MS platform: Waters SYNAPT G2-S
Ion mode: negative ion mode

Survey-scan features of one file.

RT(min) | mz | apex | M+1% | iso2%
9.40 | 686.330 | 1.0e3 | - | -
9.42 | 455.353 | 5.4e3 | - | -
9.42 | 841.398 | 4.0e3 | 41 | -
9.42 | 699.370 | 3.9e3 | - | -
9.42 | 178.067 | 2.1e3 | - | -
9.42 | 662.330 | 1.4e3 | - | -
9.42 | 577.275 | 1.3e3 | - | -
9.42 | 291.832 | 1.3e3 | - | -
9.42 | 281.248 | 1.2e3 | - | -
9.42 | 900.501 | 1.2e3 | - | -
9.42 | 816.547 | 1.2e3 | - | -
9.42 | 823.476 | 9.1e2 | - | -
9.42 | 853.400 | 9.1e2 | - | -
9.43 | 721.356 | 3.8e3 | 45 | -
9.43 | 269.212 | 3.1e3 | - | -
9.43 | 481.299 | 2.6e3 | 35 | -
9.43 | 856.599 | 2.3e3 | 34 | -
9.43 | 787.386 | 2.1e3 | 45 | -
9.43 | 926.523 | 1.0e3 | - | -
9.43 | 897.468 | 9.5e2 | - | -
9.43 | 309.207 | 9.4e2 | - | -
9.45 | 409.236 | 6.1e3 | 22 | 16
9.45 | 776.542 | 4.6e3 | - | -
9.45 | 475.262 | 3.8e3 | - | -
9.45 | 596.192 | 1.6e3 | - | -
9.45 | 1097.763 | 1.4e3 | - | -
9.45 | 799.388 | 1.3e3 | - | -
9.45 | 923.487 | 1.1e3 | 78 | -
9.45 | 349.242 | 9.2e2 | - | -
9.47 | 865.434 | 3.4e3 | 48 | -
9.47 | 365.210 | 2.8e3 | - | -
9.47 | 783.391 | 1.7e3 | - | -
9.47 | 774.526 | 1.5e3 | - | -
9.47 | 901.554 | 1.5e3 | - | -
9.47 | 811.384 | 8.8e2 | - | -
9.47 | 785.371 | 8.6e2 | - | -
9.48 | 281.212 | 6.7e3 | - | -
9.48 | 116.929 | 6.4e3 | - | -
9.48 | 518.249 | 3.9e3 | 28 | -
9.48 | 656.319 | 3.8e3 | - | -
